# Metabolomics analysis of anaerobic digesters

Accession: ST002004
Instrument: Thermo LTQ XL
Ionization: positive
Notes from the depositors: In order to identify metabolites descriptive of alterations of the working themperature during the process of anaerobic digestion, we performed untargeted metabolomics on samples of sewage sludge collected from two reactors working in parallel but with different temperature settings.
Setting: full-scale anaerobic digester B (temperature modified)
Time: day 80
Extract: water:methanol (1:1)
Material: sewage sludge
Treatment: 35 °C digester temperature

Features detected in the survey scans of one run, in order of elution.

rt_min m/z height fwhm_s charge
6.27 260.222 8.1e3 25 -
6.28 290.274 2.0e4 13 -
6.28 212.118 1.0e4 19 -
6.28 495.219 8.0e3 17 -
6.31 274.286 4.6e4 23 -
6.31 274.247 1.7e4 12 -
6.31 274.301 1.5e4 18 -
6.33 274.289 5.0e4 13 -
6.33 274.260 5.0e4 15 -
6.33 274.244 2.3e4 10 -
6.34 391.353 1.3e4 18 -
6.34 521.335 1.1e4 33 -
6.34 112.624 8.9e3 14 -
6.34 329.324 8.7e3 9 -
6.36 406.202 7.3e4 53 1
6.36 112.895 1.7e4 16 -
6.36 112.888 1.6e4 18 -
6.36 66.149 8.8e3 98 -
6.37 231.251 1.5e4 20 -
6.37 81.044 8.9e3 20 -
6.39 300.289 1.9e5 10 1
6.39 358.343 6.0e4 12 1
6.39 520.331 5.7e4 18 -
6.39 274.406 2.8e4 21 -
6.39 274.302 2.2e4 11 -
6.39 274.305 1.9e4 10 -
6.39 274.308 1.6e4 13 -
6.39 274.322 9.1e3 10 -
6.40 101.071 4.1e5 3 -
6.40 287.116 4.4e4 23 -
6.40 274.296 3.5e4 9 -
6.40 274.253 2.6e4 10 -
6.40 274.298 2.1e4 20 -
6.40 275.287 1.6e4 7 -
6.42 274.279 1.7e5 20 -
6.42 230.248 7.8e4 40 -
6.42 274.294 2.3e4 20 -
6.43 60.044 3.4e5 33 -
6.43 223.074 8.8e3 9 -
6.45 101.071 4.4e5 3 -
6.45 274.339 2.9e4 23 -
6.45 342.373 1.8e4 13 -
6.45 285.102 1.0e4 26 -
6.45 256.257 9.4e3 23 -
6.45 124.087 8.9e3 6 -
6.46 274.269 1.7e5 7 1
6.46 318.279 2.4e4 8 -
6.46 112.050 1.4e4 9 -
6.48 286.274 5.0e4 18 1
6.48 368.425 3.1e4 15 -
6.48 242.238 9.5e3 10 -
6.48 177.032 9.1e3 8 -
6.49 284.098 9.7e4 30 -
6.49 272.258 6.2e4 14 1
6.49 130.159 5.9e4 32 -
6.49 246.243 5.7e4 19 1
6.49 83.060 1.5e4 17 -
6.49 369.428 1.3e4 7 -
6.49 334.295 9.2e3 19 -
6.49 113.071 8.1e3 29 -
6.52 322.055 2.2e4 25 -
6.54 459.350 9.1e3 22 -
6.55 111.066 1.2e4 40 -
6.55 644.471 9.0e3 12 -
6.57 112.896 1.8e4 11 -
6.57 275.284 1.0e4 8 -
6.58 258.243 3.2e5 11 1
6.58 79.989 2.5e5 6 -
6.58 165.109 2.5e4 16 -
6.58 615.450 1.4e4 14 -
6.58 503.377 1.3e4 11 -
6.58 475.328 1.3e4 7 -
6.58 274.237 1.1e4 6 -
6.60 330.311 2.3e4 13 -
6.60 701.511 2.2e4 4 2
6.60 243.287 2.0e4 29 -
6.60 643.970 1.8e4 11 -
6.60 124.087 1.6e4 7 -
6.60 415.144 1.2e4 6 -
6.60 276.277 1.2e4 5 -
6.61 316.296 3.6e4 11 -
6.61 284.331 2.4e4 11 -
6.61 672.991 1.2e4 15 -
6.61 112.050 1.0e4 6 -
6.63 508.827 1.2e4 13 -
6.63 393.247 1.2e4 16 -
6.64 585.425 4.9e4 11 2
6.64 527.384 4.8e4 14 2
6.64 274.267 4.7e4 12 -
6.64 498.865 2.3e4 12 2
6.64 274.305 9.0e3 6 -
6.66 165.109 4.3e4 14 -
6.66 614.447 3.9e4 10 2
6.66 643.469 2.8e4 12 -
6.66 536.326 1.6e4 20 -
6.66 164.113 1.5e4 14 -
6.66 529.861 8.7e3 7 -
6.67 242.284 1.4e5 35 -
6.67 123.091 1.3e5 37 -
6.67 362.326 3.6e4 15 -
